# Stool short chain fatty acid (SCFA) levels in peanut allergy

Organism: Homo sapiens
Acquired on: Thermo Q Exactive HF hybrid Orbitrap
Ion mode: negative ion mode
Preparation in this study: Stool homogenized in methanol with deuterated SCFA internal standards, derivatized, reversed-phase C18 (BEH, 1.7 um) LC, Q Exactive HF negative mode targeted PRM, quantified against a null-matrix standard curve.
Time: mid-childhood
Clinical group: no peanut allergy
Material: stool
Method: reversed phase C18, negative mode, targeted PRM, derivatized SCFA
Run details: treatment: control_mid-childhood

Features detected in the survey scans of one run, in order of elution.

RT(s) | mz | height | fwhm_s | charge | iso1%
439 | 400.9087 | 7.2e3 | 3 | - | -
439 | 247.8895 | 7.0e3 | 43 | - | -
439 | 411.1091 | 8.0e3 | 14 | - | -
439 | 219.8446 | 7.5e3 | 5 | - | -
439 | 261.0410 | 8.5e3 | 3 | - | -
439 | 227.0530 | 6.6e3 | 13 | - | -
439 | 280.9378 | 5.8e3 | 5 | - | -
440 | 246.0279 | 1.7e4 | 3 | - | -
440 | 437.8478 | 7.5e3 | 2 | - | -
440 | 199.0015 | 5.8e3 | 6 | - | -
440 | 456.1902 | 2.3e4 | 3 | - | -
440 | 265.9100 | 9.8e3 | 5 | - | -
440 | 203.1471 | 7.7e3 | 2 | - | -
440 | 190.8874 | 6.4e3 | 16 | - | -
440 | 384.8931 | 6.1e3 | 9 | - | -
440 | 313.8800 | 5.8e3 | 6 | - | -
440 | 198.9217 | 7.7e3 | 35 | - | -
440 | 239.9344 | 7.2e3 | 23 | - | -
440 | 189.0758 | 6.1e3 | 2 | - | -
440 | 458.1873 | 6.0e3 | 2 | - | -
441 | 432.8645 | 6.6e3 | 18 | - | -
441 | 200.9396 | 6.4e3 | 7 | - | -
441 | 259.0132 | 6.4e3 | 14 | - | -
441 | 462.8786 | 5.9e3 | 10 | - | -
441 | 242.8745 | 8.7e3 | 2 | - | -
441 | 244.9596 | 8.6e3 | 3 | - | -
441 | 373.1685 | 7.1e3 | 18 | - | -
441 | 367.9060 | 6.7e3 | 3 | - | -
441 | 282.9405 | 6.4e3 | 2 | - | -
441 | 215.0665 | 6.4e3 | 8 | - | -
441 | 170.8697 | 9.0e3 | 50 | - | -
441 | 369.9051 | 8.0e3 | 49 | - | -
442 | 209.8329 | 2.2e4 | 65 | - | -
442 | 174.9136 | 1.7e4 | 4 | - | -
442 | 237.9554 | 8.1e3 | 41 | - | -
442 | 237.8969 | 7.6e3 | 19 | - | -
442 | 235.8619 | 7.3e3 | 10 | - | -
442 | 452.8712 | 7.1e3 | 2 | - | -
442 | 433.8361 | 6.8e3 | 2 | - | -
442 | 357.1737 | 6.7e3 | 5 | - | -
442 | 259.9089 | 6.0e3 | 2 | - | -
442 | 295.8812 | 6.2e3 | 7 | - | -
442 | 384.8622 | 5.8e3 | 3 | - | -
442 | 200.0095 | 5.9e3 | 2 | - | -
442 | 160.9141 | 1.3e4 | 2 | - | -
443 | 285.1162 | 1.0e4 | 7 | - | -
443 | 182.8956 | 7.4e3 | 31 | - | -
443 | 243.0103 | 6.0e3 | 6 | - | -
443 | 181.0155 | 1.1e4 | 34 | - | -
443 | 321.0772 | 8.6e3 | 19 | - | -
443 | 235.9900 | 8.5e3 | 62 | - | -
443 | 204.9658 | 7.4e3 | 8 | - | -
443 | 315.1445 | 6.1e3 | 13 | - | -
444 | 332.1206 | 1.4e4 | 4 | - | -
444 | 320.9031 | 1.2e4 | 37 | - | -
444 | 236.1033 | 6.4e3 | 2 | - | -
444 | 251.9014 | 5.8e3 | 5 | - | -
444 | 219.8618 | 8.1e3 | 56 | - | -
444 | 187.0133 | 6.4e3 | 6 | - | -
444 | 279.9542 | 6.1e3 | 3 | - | -
444 | 174.9962 | 1.7e4 | 8 | - | -
444 | 165.9295 | 8.0e3 | 11 | - | -
444 | 173.0445 | 6.6e3 | 10 | - | -
444 | 186.1125 | 6.5e3 | 10 | - | -
444 | 156.0654 | 7.2e3 | 18 | - | -
444 | 185.9150 | 6.6e3 | 2 | - | -
445 | 340.0214 | 2.1e4 | 3 | - | -
445 | 373.9045 | 6.8e3 | 17 | - | -
445 | 160.9141 | 1.4e4 | 3 | - | -
445 | 174.9150 | 1.0e4 | 5 | - | -
445 | 301.1289 | 9.9e3 | 5 | - | -
445 | 180.9297 | 9.7e3 | 3 | - | -
445 | 350.9232 | 7.2e3 | 16 | - | -
445 | 264.9280 | 6.9e3 | 3 | - | -
445 | 200.9972 | 6.7e3 | 5 | - | -
445 | 154.0133 | 6.5e3 | 20 | - | -
445 | 287.9053 | 6.1e3 | 6 | - | -
445 | 293.1251 | 8.5e3 | 2 | - | -
446 | 254.9051 | 8.2e3 | 49 | - | -
446 | 244.9596 | 6.7e3 | 6 | - | -
446 | 200.9396 | 6.2e3 | 4 | - | -
446 | 160.9140 | 1.2e4 | 2 | - | -
446 | 323.1107 | 7.5e3 | 3 | - | -
446 | 265.9101 | 6.2e3 | 12 | - | -
446 | 245.8925 | 5.8e3 | 10 | - | -
446 | 219.8447 | 5.8e3 | 3 | - | -
447 | 272.8893 | 6.4e3 | 3 | - | -
447 | 385.1323 | 7.3e3 | 6 | - | -
447 | 268.9203 | 5.8e3 | 3 | - | -
447 | 227.1281 | 5.8e3 | 6 | - | -
447 | 178.0247 | 1.6e4 | 3 | - | -
447 | 181.9308 | 7.8e3 | 42 | - | -
448 | 166.0133 | 1.1e4 | 4 | - | -
448 | 242.8739 | 8.5e3 | 6 | - | -
448 | 325.0972 | 6.8e3 | 2 | - | -
448 | 245.1389 | 9.8e3 | 9 | - | -
448 | 243.0868 | 6.5e3 | 14 | - | -
448 | 245.8924 | 6.2e3 | 2 | - | -
448 | 442.1475 | 1.2e4 | 2 | - | -
448 | 267.8864 | 7.5e3 | 24 | - | -
448 | 160.9141 | 1.2e4 | 2 | - | -
448 | 227.0343 | 7.5e3 | 2 | - | -
448 | 171.9399 | 6.3e3 | 1 | - | -
449 | 365.1599 | 9.8e3 | 6 | - | -
449 | 313.1074 | 8.8e3 | 2 | - | -
449 | 160.8915 | 6.7e3 | 12 | - | -
449 | 200.9971 | 6.0e3 | 3 | - | -
449 | 324.9421 | 5.9e3 | 9 | - | -
450 | 187.0133 | 5.7e3 | 10 | - | -
450 | 283.1005 | 1.5e4 | 20 | - | -
450 | 183.9134 | 6.4e3 | 32 | - | -
450 | 433.8360 | 5.9e3 | 3 | - | -
451 | 196.9209 | 6.7e3 | 22 | - | -
451 | 205.0109 | 6.3e3 | 8 | - | -
451 | 320.8706 | 5.9e3 | 3 | - | -
451 | 174.9135 | 1.7e4 | 6 | - | -
451 | 160.9138 | 1.2e4 | 2 | - | -
451 | 174.9971 | 1.2e4 | 3 | - | -
451 | 389.1789 | 1.1e4 | 16 | - | -
451 | 202.9600 | 8.1e3 | 47 | - | -
451 | 239.9344 | 8.0e3 | 36 | - | -
451 | 343.8931 | 6.8e3 | 19 | - | -
451 | 207.9752 | 6.0e3 | 8 | - | -
451 | 249.9182 | 5.8e3 | 2 | - | -
451 | 369.1372 | 5.8e3 | 3 | - | -
451 | 339.1994 | 5.8e3 | 2 | - | -
451 | 437.8479 | 7.9e3 | 28 | - | -
451 | 161.0443 | 5.7e3 | 2 | - | -
452 | 399.1304 | 1.2e4 | 3 | - | -
452 | 430.9276 | 7.0e3 | 33 | - | -
452 | 218.9695 | 9.2e3 | 47 | - | -
452 | 312.9348 | 8.8e3 | 49 | - | -
452 | 286.0829 | 2.1e4 | 3 | - | -
452 | 322.8925 | 6.5e3 | 15 | - | -
452 | 179.0339 | 7.1e3 | 40 | - | -
452 | 189.8696 | 6.8e3 | 13 | - | -
452 | 175.0600 | 6.1e3 | 2 | - | -
452 | 301.1288 | 6.0e3 | 7 | - | -
453 | 196.0241 | 8.3e3 | 4 | - | -
453 | 411.1453 | 6.4e3 | 3 | - | -
453 | 265.9272 | 6.0e3 | 1 | - | -
453 | 242.8743 | 6.9e3 | 3 | - | -
453 | 203.1471 | 1.9e4 | 3 | - | -
453 | 285.1339 | 7.2e3 | 11 | - | -
453 | 366.9301 | 6.8e3 | 16 | - | -
453 | 386.8617 | 6.7e3 | 6 | - | -
453 | 324.9420 | 6.5e3 | 5 | - | -
453 | 282.9493 | 6.4e3 | 6 | - | -
454 | 309.8559 | 6.4e3 | 2 | - | -
454 | 279.9542 | 6.2e3 | 3 | - | -
454 | 213.0372 | 6.0e3 | 3 | - | -
454 | 181.0155 | 1.0e4 | 27 | - | -
454 | 176.8830 | 7.8e3 | 42 | - | -
454 | 345.8636 | 6.6e3 | 5 | - | -
454 | 208.0354 | 1.0e4 | 2 | - | -
454 | 186.1125 | 6.8e3 | 9 | - | -
454 | 174.9957 | 1.6e4 | 3 | - | -
454 | 160.9141 | 1.4e4 | 3 | - | -
454 | 339.9078 | 9.1e3 | 57 | - | -
455 | 307.8898 | 9.8e3 | 51 | - | -
455 | 197.9221 | 7.8e3 | 33 | - | -
455 | 194.9455 | 7.0e3 | 22 | - | -
456 | 160.9140 | 1.2e4 | 1 | - | -
456 | 433.8359 | 6.9e3 | 4 | - | -
456 | 295.8812 | 6.9e3 | 33 | - | -
456 | 432.8646 | 6.6e3 | 6 | - | -
456 | 192.0656 | 7.7e3 | 47 | - | -
456 | 165.9294 | 6.7e3 | 15 | - | -
456 | 189.0758 | 6.4e3 | 5 | - | -
456 | 259.1182 | 2.1e4 | 20 | - | -
456 | 238.8893 | 7.6e3 | 3 | - | -
457 | 255.0658 | 2.1e4 | 2 | - | -
457 | 160.9140 | 1.3e4 | 1 | - | -
457 | 352.9116 | 7.8e3 | 25 | - | -
457 | 393.8932 | 6.5e3 | 4 | - | -
457 | 355.1580 | 6.4e3 | 8 | - | -
457 | 365.0399 | 1.2e4 | 3 | - | -
457 | 395.1139 | 6.0e3 | 7 | - | -
457 | 193.0496 | 6.1e3 | 5 | - | -
457 | 217.1073 | 5.8e3 | 11 | - | -
458 | 411.8543 | 8.0e3 | 3 | - | -
458 | 313.8800 | 7.0e3 | 2 | - | -
458 | 350.9231 | 6.0e3 | 9 | - | -
458 | 204.9658 | 5.7e3 | 4 | - | -
458 | 328.1300 | 7.0e3 | 13 | - | -
458 | 190.8873 | 6.4e3 | 5 | - | -
458 | 180.9291 | 1.1e4 | 41 | - | -
458 | 187.9408 | 7.2e3 | 10 | - | -
458 | 398.8859 | 7.0e3 | 8 | - | -
458 | 283.1182 | 6.1e3 | 12 | - | -
459 | 259.9089 | 6.4e3 | 26 | - | -
459 | 315.1445 | 6.2e3 | 8 | - | -
459 | 356.9403 | 7.3e3 | 5 | - | -
459 | 357.1009 | 6.4e3 | 3 | - | -
459 | 264.9279 | 6.0e3 | 2 | - | -
459 | 255.1233 | 6.4e3 | 16 | - | -
459 | 369.8604 | 5.8e3 | 11 | - | -
459 | 289.0925 | 1.8e4 | 16 | - | -
459 | 225.9149 | 6.9e3 | 29 | - | -
460 | 173.0444 | 6.5e3 | 8 | - | -
460 | 228.9934 | 1.4e4 | 53 | - | -
460 | 373.9045 | 6.5e3 | 4 | - | -
460 | 154.0133 | 5.8e3 | 6 | - | -
460 | 355.1216 | 6.5e3 | 15 | - | -
460 | 287.9051 | 6.2e3 | 2 | - | -
461 | 242.8739 | 6.9e3 | 4 | - | -
461 | 187.9408 | 6.7e3 | 4 | - | -
461 | 244.9596 | 5.9e3 | 4 | - | -
461 | 227.0529 | 6.2e3 | 23 | - | -
461 | 152.9242 | 5.9e3 | 5 | - | -
461 | 286.9078 | 8.9e3 | 66 | - | -
461 | 319.8886 | 7.3e3 | 28 | - | -
461 | 345.8636 | 6.4e3 | 2 | - | -
462 | 174.9964 | 1.7e4 | 7 | - | -
462 | 257.8186 | 1.3e4 | 65 | - | -
462 | 160.9141 | 1.3e4 | 3 | - | -
462 | 231.1595 | 6.5e3 | 12 | - | -
462 | 189.0758 | 6.0e3 | 9 | - | -
462 | 274.9598 | 6.4e3 | 12 | - | -
463 | 174.9136 | 1.7e4 | 8 | - | -
463 | 196.9209 | 6.7e3 | 21 | - | -
463 | 167.8355 | 1.1e4 | 63 | - | -
463 | 297.0796 | 1.9e4 | 16 | - | -
463 | 165.8932 | 1.4e4 | 33 | - | -
463 | 311.1495 | 1.2e4 | 5 | - | -
463 | 166.9421 | 5.9e3 | 9 | - | -
463 | 245.8924 | 5.9e3 | 5 | - | -
463 | 287.0439 | 1.8e4 | 2 | - | -
463 | 241.0382 | 1.5e4 | 3 | - | -
464 | 182.9875 | 1.8e4 | 56 | - | -
464 | 189.8696 | 7.1e3 | 10 | - | -
464 | 385.1322 | 7.0e3 | 17 | - | -
464 | 210.9491 | 6.8e3 | 25 | - | -
464 | 223.0276 | 1.2e4 | 2 | - | -
464 | 266.0778 | 1.1e4 | 4 | - | -
464 | 213.1124 | 1.0e4 | 23 | - | -
464 | 361.1864 | 6.0e3 | 2 | - | -
464 | 207.9751 | 5.8e3 | 9 | - | -
464 | 283.0679 | 6.9e3 | 3 | - | -
465 | 242.8738 | 8.5e3 | 7 | - | -
465 | 315.1807 | 7.7e3 | 3 | - | -
465 | 313.8800 | 5.9e3 | 4 | - | -
465 | 369.1372 | 5.9e3 | 6 | - | -
465 | 186.1125 | 5.8e3 | 15 | - | -
465 | 160.9141 | 1.4e4 | 5 | - | -
465 | 386.8616 | 6.8e3 | 9 | - | -
465 | 280.9376 | 6.1e3 | 3 | - | -
465 | 200.9971 | 5.8e3 | 2 | - | -
465 | 312.8845 | 7.0e3 | 7 | - | -
466 | 152.9242 | 6.3e3 | 2 | - | -
466 | 464.8779 | 5.7e3 | 13 | - | -
467 | 217.1073 | 7.4e3 | 4 | - | -
467 | 417.9244 | 6.5e3 | 3 | - | -
467 | 244.9389 | 6.1e3 | 2 | - | -
467 | 345.9011 | 9.0e3 | 60 | - | -
467 | 201.9052 | 1.3e4 | 48 | - | -
467 | 171.1015 | 1.3e4 | 40 | - | -
467 | 193.0496 | 7.0e3 | 17 | - | -
467 | 373.9045 | 6.9e3 | 7 | - | -
467 | 284.8857 | 6.8e3 | 7 | - | -
467 | 159.8926 | 6.1e3 | 2 | - | -
468 | 169.8325 | 8.7e3 | 62 | - | -
468 | 190.8873 | 6.7e3 | 13 | - | -
468 | 238.8892 | 6.4e3 | 9 | - | -
468 | 387.8757 | 6.1e3 | 8 | - | -
468 | 269.0485 | 5.9e3 | 2 | - | -
468 | 257.1389 | 1.6e4 | 23 | - | -
468 | 189.1122 | 8.2e3 | 25 | - | -
468 | 337.8885 | 6.9e3 | 22 | - | -
468 | 215.0665 | 5.9e3 | 19 | - | -
468 | 176.8161 | 5.8e3 | 4 | - | -
468 | 234.1574 | 6.4e3 | 17 | - | -
469 | 160.9141 | 1.3e4 | 3 | - | -
469 | 381.1200 | 9.8e3 | 3 | - | -
469 | 263.8889 | 7.2e3 | 34 | - | -
469 | 285.1340 | 6.6e3 | 2 | - | -
469 | 347.0662 | 1.0e4 | 2 | - | -
469 | 365.1770 | 7.4e3 | 2 | - | -
469 | 327.9734 | 6.6e3 | 5 | - | -
469 | 174.9145 | 1.2e4 | 3 | - | -
469 | 348.9890 | 9.4e3 | 3 | - | -
469 | 350.9869 | 7.7e3 | 2 | - | -
469 | 209.0786 | 6.2e3 | 8 | - | -
469 | 153.8673 | 5.7e3 | 7 | - | -
469 | 425.1248 | 8.0e3 | 14 | - | -
469 | 428.8446 | 6.1e3 | 3 | - | -
470 | 320.0858 | 1.7e4 | 3 | - | -
470 | 154.9452 | 6.3e3 | 11 | - | -
470 | 411.8542 | 6.0e3 | 19 | - | -
470 | 351.0879 | 6.0e3 | 6 | - | -
470 | 288.0752 | 1.6e4 | 3 | - | -
470 | 387.1479 | 8.6e3 | 63 | - | -
470 | 175.0600 | 7.0e3 | 22 | - | -
470 | 318.9516 | 5.8e3 | 15 | - | -
470 | 241.1075 | 7.3e3 | 57 | - | -
470 | 386.8617 | 7.2e3 | 4 | - | -
470 | 265.9100 | 6.5e3 | 18 | - | -
470 | 164.0453 | 6.0e3 | 6 | - | -
470 | 285.0798 | 6.4e3 | 10 | - | -
471 | 243.0867 | 6.5e3 | 2 | - | -
471 | 452.8710 | 6.1e3 | 2 | - | -
471 | 424.9110 | 5.7e3 | 5 | - | -
472 | 160.9343 | 7.1e3 | 41 | - | -
472 | 202.1156 | 1.9e4 | 11 | - | -
472 | 343.0891 | 1.7e4 | 3 | - | -
472 | 160.9141 | 1.3e4 | 3 | - | -
472 | 308.1439 | 1.7e4 | 3 | - | -
472 | 291.0822 | 1.1e4 | 10 | - | -
472 | 325.0938 | 9.4e3 | 2 | - | -
472 | 237.8969 | 7.1e3 | 15 | - | -
472 | 250.1019 | 1.3e4 | 3 | - | -
472 | 313.0976 | 7.6e3 | 3 | - | -
472 | 316.0700 | 7.3e3 | 3 | - | -
473 | 227.1281 | 5.8e3 | 2 | - | -
473 | 273.0626 | 2.1e4 | 3 | - | -
473 | 296.1074 | 1.0e4 | 3 | - | -
473 | 342.1456 | 8.7e3 | 16 | - | -
473 | 305.1250 | 6.1e3 | 2 | - | -
473 | 282.9492 | 5.8e3 | 4 | - | -
473 | 298.1291 | 1.5e4 | 12 | - | -
473 | 390.8738 | 8.1e3 | 65 | - | -
473 | 267.8864 | 6.4e3 | 17 | - | -
474 | 215.0090 | 2.2e4 | 4 | - | -
474 | 395.1139 | 1.0e4 | 7 | - | -
474 | 312.8845 | 7.0e3 | 8 | - | -
474 | 247.0830 | 6.8e3 | 2 | - | -
474 | 171.0189 | 6.4e3 | 3 | - | -
474 | 256.8944 | 5.8e3 | 9 | - | -
474 | 299.1488 | 1.2e4 | 23 | - | -
474 | 344.1249 | 1.1e4 | 13 | - | -
474 | 293.0888 | 6.6e3 | 2 | - | -
474 | 358.1771 | 9.1e3 | 5 | - | -
474 | 400.9088 | 8.2e3 | 41 | - | -
475 | 190.9462 | 9.4e3 | 51 | - | -
475 | 210.9827 | 6.9e3 | 9 | - | -
475 | 284.8857 | 6.3e3 | 2 | - | -
475 | 313.1646 | 6.8e3 | 16 | - | -
475 | 329.1601 | 6.0e3 | 3 | - | -
475 | 198.9217 | 6.1e3 | 7 | - | -
476 | 341.1058 | 1.5e4 | 21 | - | -
476 | 352.9116 | 5.9e3 | 6 | - | -
476 | 325.1109 | 1.6e4 | 16 | - | -
476 | 263.8889 | 8.2e3 | 9 | - | -
476 | 366.8743 | 7.8e3 | 50 | - | -
476 | 398.8860 | 6.6e3 | 14 | - | -
476 | 184.0240 | 1.3e4 | 3 | - | -
476 | 322.0595 | 6.5e3 | 2 | - | -
476 | 310.8867 | 6.1e3 | 2 | - | -
476 | 206.0062 | 1.7e4 | 3 | - | -
476 | 332.0883 | 1.4e4 | 3 | - | -
476 | 266.9473 | 1.3e4 | 4 | - | -
476 | 349.0784 | 1.2e4 | 3 | - | -
476 | 160.9141 | 1.2e4 | 3 | - | -
476 | 223.0909 | 1.1e4 | 3 | - | -
476 | 308.8896 | 1.0e4 | 3 | - | -
476 | 201.0143 | 7.9e3 | 3 | - | -
476 | 447.9088 | 6.2e3 | 4 | - | -
476 | 182.8956 | 6.2e3 | 3 | - | -
477 | 458.1061 | 1.9e4 | 3 | - | -
477 | 175.9922 | 1.8e4 | 3 | - | -
477 | 357.1009 | 7.2e3 | 6 | - | -
477 | 354.0703 | 6.4e3 | 2 | - | -
477 | 193.0860 | 7.5e3 | 2 | - | -
477 | 255.1233 | 6.3e3 | 3 | - | -
477 | 190.8874 | 5.8e3 | 2 | - | -
477 | 325.1653 | 1.0e4 | 5 | - | -
477 | 220.0720 | 9.4e3 | 3 | - | -
477 | 393.8932 | 6.8e3 | 2 | - | -
477 | 337.8885 | 6.2e3 | 3 | - | -
477 | 459.8837 | 6.1e3 | 2 | - | -
478 | 274.9597 | 6.0e3 | 8 | - | -
478 | 288.8582 | 5.9e3 | 5 | - | -
478 | 165.9294 | 7.4e3 | 9 | - | -
478 | 319.8886 | 6.0e3 | 5 | - | -
478 | 437.8478 | 6.5e3 | 9 | - | -
479 | 369.9050 | 6.9e3 | 5 | - | -
479 | 314.8734 | 9.6e3 | 57 | - | -
479 | 320.8857 | 6.9e3 | 6 | - | -
479 | 239.0530 | 6.4e3 | 11 | - | -
479 | 244.9390 | 6.3e3 | 2 | - | -
479 | 411.1092 | 6.1e3 | 6 | - | -
479 | 174.9139 | 1.7e4 | 11 | - | -
479 | 345.1542 | 7.3e3 | 21 | - | -
479 | 430.9277 | 7.1e3 | 9 | - | -
479 | 356.1614 | 6.4e3 | 4 | - | -
479 | 225.9149 | 6.4e3 | 2 | - | -
479 | 386.8618 | 6.4e3 | 5 | - | -
479 | 187.9408 | 6.4e3 | 16 | - | -
480 | 170.8321 | 7.8e3 | 4 | - | -
480 | 327.1798 | 6.2e3 | 9 | - | -
480 | 237.8969 | 5.9e3 | 2 | - | -
480 | 327.9734 | 7.3e3 | 7 | - | -
480 | 186.1125 | 7.0e3 | 4 | - | -
480 | 339.1993 | 9.6e3 | 18 | - | -
480 | 229.1310 | 1.4e4 | 2 | - | -
480 | 245.1388 | 1.0e4 | 5 | - | -
480 | 209.9181 | 8.7e3 | 53 | - | -
480 | 313.8800 | 7.3e3 | 12 | - | -
480 | 176.8161 | 6.0e3 | 2 | - | -
481 | 344.1612 | 2.2e4 | 18 | - | -
